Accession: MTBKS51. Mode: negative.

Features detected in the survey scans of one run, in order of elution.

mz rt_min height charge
115.919 5.76 1.7e1 -
763.295 5.76 1.5e1 -
611.099 5.76 1.1e1 -
657.148 5.77 1.7e1 -
162.979 5.77 1.3e1 -
117.928 5.77 1.3e1 -
103.917 5.77 9.5e0 -
718.013 5.77 8.1e0 -
537.330 5.77 8.1e0 -
787.226 5.77 6.1e0 -
607.175 5.77 6.1e0 -
367.096 5.78 2.9e1 -
839.301 5.78 1.8e1 1
427.156 5.79 2.4e1 -
860.218 5.79 1.1e1 -
633.247 5.79 7.1e0 -
635.299 5.80 6.1e0 -
809.295 5.81 1.6e1 -
793.256 5.81 7.1e0 -
127.867 5.82 5.1e0 -
561.331 5.84 9.2e0 -
547.094 5.84 7.1e0 -
100.934 5.84 1.5e1 -
600.255 5.84 7.1e0 -
461.114 5.84 3.0e0 -
137.008 5.85 4.5e1 -
523.339 5.85 3.6e1 -
103.916 5.85 1.1e1 -
101.020 5.86 7.1e0 -
492.083 5.86 4.4e0 -
173.875 5.87 1.2e1 -
146.938 5.87 1.2e1 -
151.928 5.87 5.8e0 -
427.164 5.88 1.5e1 -
123.899 5.88 1.0e1 -
427.153 5.89 2.3e1 -
571.049 5.89 8.1e0 -
867.319 5.89 8.1e0 -
162.834 5.89 6.1e0 -
103.921 5.90 9.1e0 -
451.225 5.91 6.1e0 -
134.989 5.92 1.5e1 -
755.273 5.92 5.1e0 -
691.117 5.92 5.1e0 -
125.875 5.93 1.4e1 -
520.304 5.93 1.1e1 -
883.309 5.94 1.9e1 -
134.982 5.94 9.1e0 -
127.882 5.94 5.9e0 -
430.118 5.95 2.7e1 -
521.324 5.95 3.9e1 -
117.928 5.95 1.1e1 -
587.139 5.95 1.0e1 -
565.341 5.95 8.7e0 -
633.257 5.97 3.5e1 -
971.243 5.98 1.8e1 -
574.247 5.98 9.0e0 -
518.075 5.99 3.4e1 -
548.056 6.00 2.1e1 -
1484.244 6.00 7.3e0 -
954.224 6.00 4.7e1 1
428.105 6.00 3.9e1 -
476.624 6.00 3.0e1 -
544.086 6.00 2.8e1 -
691.950 6.00 2.5e1 -
560.069 6.00 1.9e1 -
476.310 6.00 1.8e1 -
477.614 6.00 1.5e1 -
184.874 6.00 9.5e0 -
578.028 6.01 3.9e1 -
532.023 6.01 3.3e1 -
572.042 6.01 1.8e1 -
477.665 6.01 1.5e1 -
609.965 6.01 1.1e1 -
1059.100 6.01 1.1e1 -
1024.113 6.01 1.0e1 -
428.095 6.02 3.7e1 -
1009.124 6.02 2.9e1 1
115.920 6.02 2.0e1 -
152.898 6.02 1.8e1 -
103.921 6.02 1.0e1 -
100.930 6.02 8.1e0 -
969.217 6.03 3.8e1 -
573.024 6.03 2.6e1 -
449.066 6.03 1.6e1 -
625.003 6.03 1.6e1 -
226.879 6.03 1.5e1 -
210.898 6.03 1.1e1 -
114.939 6.03 6.2e0 -
1002.140 6.03 5.6e0 -
430.104 6.04 2.3e1 -
1025.162 6.04 1.1e1 -
619.332 6.04 1.1e1 -
617.043 6.04 9.1e0 -
152.894 6.05 2.5e1 -
598.007 6.05 1.2e1 -
589.270 6.05 1.2e1 -
353.104 6.06 2.5e1 -
765.367 6.06 1.1e1 -
574.260 6.06 7.1e0 -
1014.249 6.06 1.3e1 -
721.940 6.06 6.1e0 -
563.039 6.07 1.6e1 -
550.014 6.07 1.2e1 -
592.165 6.09 3.3e1 -
183.010 6.10 1.6e1 -
178.980 6.10 9.1e0 -
173.864 6.10 8.1e0 -
229.021 6.10 5.1e0 -
487.128 6.11 3.0e0 -
429.175 6.11 2.1e1 -
115.923 6.11 1.6e1 -
661.241 6.11 1.1e1 -
103.921 6.12 1.0e1 -
837.289 6.12 5.6e0 -
759.216 6.12 4.1e0 -
102.946 6.13 2.4e1 -
225.115 6.13 2.1e1 -
134.988 6.13 1.0e1 -
101.021 6.13 5.1e0 -
145.933 6.14 1.2e1 -
979.336 6.14 4.1e0 -
521.322 6.15 2.5e1 -
641.102 6.15 1.7e1 -
739.233 6.15 8.1e0 -
429.161 6.16 2.0e1 -
638.119 6.16 5.5e0 -
125.870 6.16 2.0e1 -
146.942 6.16 1.1e1 -
677.135 6.17 2.0e1 -
101.941 6.18 6.1e0 -
442.106 6.19 1.8e1 -
551.167 6.19 1.8e1 -
103.920 6.19 1.0e1 -
162.841 6.19 8.1e0 -
494.086 6.20 1.3e1 -
217.862 6.21 8.1e0 -
114.931 6.22 5.1e0 -
823.327 6.22 1.0e1 -
839.315 6.22 6.1e0 -
562.336 6.22 5.1e0 -
523.345 6.23 2.2e1 -
190.931 6.23 7.1e0 -
115.919 6.24 2.2e1 -
547.336 6.24 5.1e0 -
677.129 6.25 2.0e1 -
145.926 6.25 1.2e1 -
173.872 6.25 1.1e1 -
853.324 6.25 1.0e1 -
162.983 6.26 1.0e1 -
765.364 6.26 4.1e0 -
807.357 6.27 1.2e1 -
101.941 6.27 9.1e0 -
358.016 6.27 6.1e0 -
743.229 6.27 6.1e0 -
533.264 6.27 5.1e0 -
675.211 6.27 4.1e0 -
127.868 6.28 1.3e1 -
642.130 6.29 1.4e1 -
112.983 6.30 1.4e1 -
793.275 6.30 7.1e0 -
183.012 6.31 1.5e1 -
607.346 6.31 9.1e0 -
100.931 6.33 1.2e1 -
476.108 6.33 1.9e1 -
117.932 6.35 2.2e1 -
172.858 6.35 8.1e0 -
595.112 6.36 2.4e1 -
115.923 6.37 2.2e1 -
103.919 6.37 1.3e1 -
190.924 6.37 9.1e0 -
642.108 6.38 2.1e1 -
134.989 6.38 1.4e1 -
170.832 6.38 5.1e0 -
612.112 6.38 2.2e1 -
819.281 6.38 6.1e0 -
144.928 6.38 6.1e0 -
180.895 6.38 4.8e0 -
501.291 6.39 6.7e0 -
521.330 6.40 7.1e0 -
161.041 6.40 4.5e0 -
803.309 6.41 9.0e0 -
1084.377 6.41 5.1e0 -
117.925 6.42 1.8e1 -
161.866 6.42 4.1e0 -
146.937 6.43 1.6e1 -
160.843 6.43 1.3e1 -
223.099 6.43 1.2e1 -
100.931 6.44 1.5e1 -
133.010 6.44 8.1e0 -
102.952 6.45 2.0e1 -
127.872 6.45 1.3e1 -
453.205 6.45 1.3e1 -
145.936 6.45 1.0e1 -
162.836 6.46 1.0e1 -
162.981 6.48 1.3e1 -
217.857 6.48 9.1e0 -
170.829 6.48 7.1e0 -
805.338 6.49 7.1e0 -
144.924 6.49 1.1e1 -
601.307 6.51 5.1e0 -
476.102 6.52 8.1e0 -
753.370 6.52 3.0e0 -
117.927 6.53 1.2e1 -
164.834 6.53 7.1e0 -
129.867 6.54 5.1e0 -
624.199 6.55 3.3e1 -
134.983 6.55 1.4e1 -
127.866 6.55 1.2e1 -
661.243 6.55 3.0e0 -
162.983 6.55 1.6e1 -
174.878 6.55 1.2e1 -
118.992 6.55 7.1e0 -
103.918 6.56 1.3e1 -
763.294 6.56 1.0e1 -
162.846 6.56 8.1e0 -
837.285 6.56 6.1e0 -
135.900 6.56 6.1e0 -
170.829 6.57 6.1e0 -
102.949 6.58 2.7e1 -
134.988 6.58 8.1e0 -
759.243 6.59 7.1e0 -
178.974 6.60 8.1e0 -
123.904 6.60 5.1e0 -
619.314 6.60 9.3e0 -
101.938 6.60 7.1e0 -
115.922 6.61 1.7e1 -
138.011 6.61 3.0e0 -
603.338 6.62 2.4e1 -
471.183 6.62 1.8e1 -
125.874 6.63 2.6e1 -
159.858 6.64 6.1e0 -
117.930 6.65 1.9e1 -
100.931 6.65 1.5e1 -
619.333 6.65 8.1e0 -
741.257 6.66 2.8e0 -
127.871 6.67 2.2e1 -
178.884 6.67 5.1e0 -
506.115 6.69 4.1e1 -
146.931 6.69 1.2e1 -
134.988 6.71 1.0e1 -
508.103 6.72 1.1e1 -
168.842 6.72 5.1e0 -
145.930 6.73 1.1e1 -
103.921 6.74 1.1e1 -
112.986 6.74 7.6e0 -
118.927 6.76 5.1e0 -
206.971 6.77 2.0e1 -
543.320 6.77 1.1e1 -
170.837 6.77 6.1e0 -
183.009 6.77 1.4e1 -
601.311 6.77 7.1e0 -
173.871 6.79 1.3e1 -
561.325 6.79 9.1e0 -
206.977 6.80 1.6e1 -
162.979 6.81 1.3e1 -
134.892 6.81 1.0e1 -
114.938 6.81 9.1e0 -
605.346 6.82 1.1e1 -
183.016 6.82 1.2e1 -
479.241 6.84 8.1e0 -
444.141 6.86 3.9e1 -
603.324 6.87 1.9e1 -
837.352 6.87 6.1e0 -
143.868 6.87 5.1e0 -
128.925 6.87 4.1e0 -
144.921 6.88 1.3e1 -
145.930 6.88 1.4e1 -
777.350 6.88 4.1e0 -
441.204 6.90 1.1e1 -
103.919 6.91 1.1e1 -
205.839 6.91 9.1e0 -
172.829 6.92 7.8e0 -
749.408 6.92 5.1e0 -
501.317 6.93 4.1e0 -
134.889 6.94 1.2e1 -
122.890 6.94 7.1e0 -
112.980 6.94 5.5e0 -
127.870 6.95 1.9e1 -
207.834 6.95 8.6e0 -
162.981 6.96 1.4e1 -
172.833 6.96 1.0e1 -
183.013 6.97 2.1e1 -
172.868 6.97 7.1e0 -
157.858 6.98 5.1e0 -
102.946 6.99 1.8e1 -
677.126 7.00 8.1e0 -
173.873 7.01 1.2e1 -
135.896 7.01 9.1e0 -
157.862 7.01 6.1e0 -
125.924 7.02 7.1e0 -
137.010 7.04 4.4e1 -
114.937 7.04 1.0e1 -
195.808 7.04 8.6e0 -
102.950 7.05 2.8e1 -
125.874 7.06 3.5e1 -
134.895 7.06 1.7e1 -
117.930 7.07 1.6e1 -
168.840 7.07 4.1e0 -
145.929 7.10 1.4e1 -
160.848 7.10 1.6e1 -
103.918 7.10 1.4e1 -
205.828 7.10 4.4e0 -
678.117 7.11 3.0e0 -
172.821 7.13 6.1e0 -
173.870 7.14 1.4e1 -
103.922 7.15 1.1e1 -
153.871 7.15 4.1e0 -
125.871 7.16 2.1e1 -
118.992 7.16 6.1e0 -
100.931 7.18 1.8e1 -
183.013 7.19 1.9e1 -
206.973 7.19 1.8e1 -
122.895 7.19 7.8e0 -
172.824 7.20 6.1e0 -
170.832 7.21 9.1e0 -
425.092 7.21 6.1e0 -
171.868 7.21 5.0e0 -
103.918 7.21 1.4e1 -
162.983 7.21 1.1e1 -
174.876 7.23 1.1e1 -
146.938 7.24 1.3e1 -
127.871 7.25 1.9e1 -
134.895 7.25 1.4e1 -
178.975 7.26 1.4e1 -
160.840 7.26 1.4e1 -
601.284 7.26 7.1e0 -
173.868 7.27 9.1e0 -
141.866 7.28 1.0e1 -
125.874 7.29 3.6e1 -
195.812 7.31 8.5e0 -
677.122 7.31 8.4e0 -
172.871 7.31 5.7e0 -
207.838 7.32 8.1e0 -
187.975 7.32 3.7e0 -
182.875 7.32 3.0e0 -
134.985 7.33 1.1e1 -
118.989 7.34 1.1e1 -
229.013 7.34 8.1e0 -
170.821 7.35 7.8e0 -
129.867 7.36 6.1e0 -
164.842 7.36 5.3e0 -
159.874 7.37 6.8e0 -
162.839 7.39 1.5e1 -
103.917 7.40 1.2e1 -
170.831 7.40 1.0e1 -
118.932 7.40 5.3e0 -
103.921 7.41 2.1e1 -
141.869 7.41 1.1e1 -
146.942 7.42 1.2e1 -
173.873 7.43 1.7e1 -
178.970 7.43 1.1e1 -
112.986 7.43 9.8e0 -
136.893 7.43 9.1e0 -
114.941 7.43 8.1e0 -
101.941 7.45 8.4e0 -
206.970 7.46 1.5e1 -
174.876 7.46 1.1e1 -
172.873 7.46 5.1e0 -
159.870 7.47 1.0e1 -
589.355 7.47 8.2e0 -
100.933 7.48 1.7e1 -
162.838 7.48 8.9e0 -
169.884 7.48 6.1e0 -
135.900 7.48 5.1e0 -
161.921 7.48 3.0e0 -
146.938 7.49 1.1e1 -
476.092 7.49 9.4e0 -
160.841 7.52 1.3e1 -
125.873 7.53 3.7e1 -
172.826 7.53 6.1e0 -
124.888 7.54 4.5e0 -
197.809 7.55 1.2e1 -
183.012 7.56 1.4e1 -
199.801 7.56 6.1e0 -
217.863 7.57 8.1e0 -
190.867 7.57 5.1e0 -
125.927 7.59 1.1e1 -
206.971 7.59 1.9e1 -
155.870 7.59 6.6e0 -
103.917 7.60 1.2e1 -
157.865 7.60 6.1e0 -
130.890 7.60 4.1e0 -
677.133 7.61 6.9e0 -
190.920 7.63 7.1e0 -
218.863 7.64 1.1e1 -
172.833 7.64 9.8e0 -
229.028 7.64 3.4e0 -
112.983 7.66 9.1e0 -
145.935 7.66 7.1e0 -
557.284 7.66 4.1e0 -
161.854 7.67 8.5e0 -
163.853 7.67 6.1e0 -
125.930 7.69 1.0e1 -
113.925 7.70 3.0e0 -
153.867 7.70 6.0e0 -
134.990 7.72 1.1e1 -
151.881 7.72 5.3e0 -
162.980 7.74 1.8e1 -
103.922 7.74 1.3e1 -
